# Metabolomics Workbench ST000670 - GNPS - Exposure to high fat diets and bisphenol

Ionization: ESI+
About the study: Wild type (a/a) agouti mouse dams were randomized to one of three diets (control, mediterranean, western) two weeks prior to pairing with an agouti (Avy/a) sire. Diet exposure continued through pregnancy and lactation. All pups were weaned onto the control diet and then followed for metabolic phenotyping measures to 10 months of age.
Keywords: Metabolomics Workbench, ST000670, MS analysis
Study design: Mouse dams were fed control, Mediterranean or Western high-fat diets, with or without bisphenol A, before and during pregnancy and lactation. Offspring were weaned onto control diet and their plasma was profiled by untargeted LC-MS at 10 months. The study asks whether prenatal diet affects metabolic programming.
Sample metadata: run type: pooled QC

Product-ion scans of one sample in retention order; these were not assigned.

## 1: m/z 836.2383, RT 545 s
Minor [0-5%]: 356.071,355.069,184.072,358.067,359.067,301.060,299.063,703.569,431.090 | Moderate [5-25%]: 369.351,720.593,357.068,647.459 | Major [25-100%]: 836.239

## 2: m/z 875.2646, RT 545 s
Minor [0-5%]: 358.068,184.073 | Moderate [5-25%]: 836.619,357.069,59.063,355.070 | Major [25-100%]: 836.239,875.266

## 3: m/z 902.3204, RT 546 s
Minor [0-5%]: 885.718 | Moderate [5-25%]: 575.505,902.322,867.710,629.476,605.479 | Major [25-100%]: 893.719

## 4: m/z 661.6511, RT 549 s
Moderate [5-25%]: 661.648,346.336,360.352 | Major [25-100%]: 626.612

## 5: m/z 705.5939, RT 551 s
Moderate [5-25%]: 687.639,688.574,369.351,370.353,59.063 | Major [25-100%]: 383.329,705.589,687.564,384.334

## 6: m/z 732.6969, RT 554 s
Minor [0-5%]: 368.336,367.331 | Moderate [5-25%]: 370.353,383.331,88.113,371.360,697.582,184.072,381.351 | Major [25-100%]: 732.694,695.578,369.350,580.535

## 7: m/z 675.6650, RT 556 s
Minor [0-5%]: 641.909 | Moderate [5-25%]: 642.276,641.692,642.666,675.663,642.877,642.109,642.068,658.638,638.582 | Major [25-100%]: 640.626,360.351,642.475

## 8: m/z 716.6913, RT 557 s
Moderate [5-25%]: 59.062,343.224 | Major [25-100%]: 711.568,716.690

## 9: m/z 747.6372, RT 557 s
Minor [0-5%]: 681.603,716.627 | Moderate [5-25%]: 59.062,716.679,716.705,383.366,184.073,88.112,671.585 | Major [25-100%]: 747.636,734.643,369.351,734.568,711.561

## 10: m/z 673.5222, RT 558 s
Minor [0-5%]: 367.335,639.622,259.241,147.117,161.132 | Moderate [5-25%]: 370.354,371.355,303.234,358.339 | Major [25-100%]: 369.350,671.574,638.613

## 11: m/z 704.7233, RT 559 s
Moderate [5-25%]: 361.356,369.351,362.357,360.352 | Major [25-100%]: 642.635

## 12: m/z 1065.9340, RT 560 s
Moderate [5-25%]: 675.664,1065.937,599.500,573.487,577.517,601.516,149.023,575.503,279.159,837.726 | Major [25-100%]: 391.283,640.626,855.742,890.779

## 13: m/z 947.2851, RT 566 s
Moderate [5-25%]: 911.253,59.063 | Major [25-100%]: 947.287

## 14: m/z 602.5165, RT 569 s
Minor [0-5%]: 363.172,475.293,419.239,427.299,455.339,416.263,483.370,251.048,546.496,585.420 | Moderate [5-25%]: 88.113,492.404,212.117 | Major [25-100%]: 602.520

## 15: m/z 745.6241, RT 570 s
Moderate [5-25%]: 317.208,59.062 | Major [25-100%]: 685.552,745.622

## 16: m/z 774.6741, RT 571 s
Moderate [5-25%]: 184.073,745.623,685.550 | Major [25-100%]: 774.675,760.584,88.113

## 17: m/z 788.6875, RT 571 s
Moderate [5-25%]: 774.676,601.517,102.128 | Major [25-100%]: 786.600,788.677,184.073

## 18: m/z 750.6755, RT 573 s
Minor [0-5%]: 721.479 | Moderate [5-25%]: 721.622,88.113 | Major [25-100%]: 750.673

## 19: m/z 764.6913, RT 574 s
Moderate [5-25%]: 102.128,575.504,519.441,547.471,617.177,579.535,491.409,465.394,467.405,521.455,184.072 | Major [25-100%]: 750.673,750.555,493.424

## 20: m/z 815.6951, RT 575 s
Minor [0-5%]: 812.702,797.551 | Moderate [5-25%]: 795.629,197.081 | Major [25-100%]: 815.694,812.611,184.073

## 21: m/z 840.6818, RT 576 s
Minor [0-5%]: 545.455 | Moderate [5-25%]: 599.503,543.440,823.677,184.073 | Major [25-100%]: 817.609

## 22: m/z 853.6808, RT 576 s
Minor [0-5%]: 545.452,184.073 | Moderate [5-25%]: 599.499,543.438,823.673,817.606,840.574 | Major [25-100%]: 840.702,853.682

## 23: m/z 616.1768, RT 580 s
Minor [0-5%]: 498.139,470.445,453.321,557.197,383.367,102.131,470.363 | Moderate [5-25%]: 383.330,470.337,557.167 | Major [25-100%]: 616.173

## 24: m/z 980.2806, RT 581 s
Minor [0-5%]: 281.051,359.027,963.246,786.596,415.035,221.083,239.094,295.102 | Moderate [5-25%]: 429.087,503.106,963.724,355.069,299.061 | Major [25-100%]: 980.271

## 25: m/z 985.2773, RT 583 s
Minor [0-5%]: 431.087 | Major [25-100%]: 985.269,895.728,895.681

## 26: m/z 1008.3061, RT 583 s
Moderate [5-25%]: 895.731 | Major [25-100%]: 985.268,985.708,1008.309

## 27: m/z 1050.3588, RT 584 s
Minor [0-5%]: 895.737 | Moderate [5-25%]: 88.113,963.724,1008.835,1008.704,1008.875,1008.649 | Major [25-100%]: 1008.303,1050.356,985.709,985.261,1008.782

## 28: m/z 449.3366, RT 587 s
Minor [0-5%]: 279.159,167.033 | Moderate [5-25%]: 391.284,59.062,449.338 | Major [25-100%]: 149.023

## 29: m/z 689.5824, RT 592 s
Minor [0-5%]: 303.228,161.130,243.208,184.073,229.197,135.115,319.227 | Moderate [5-25%]: 321.242 | Major [25-100%]: 689.578,369.351

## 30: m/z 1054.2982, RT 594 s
Minor [0-5%]: 299.062,1037.268,281.052,577.126,221.084,923.708,239.095,415.037,295.104,359.028 | Moderate [5-25%]: 355.070,429.089,503.108 | Major [25-100%]: 1054.292
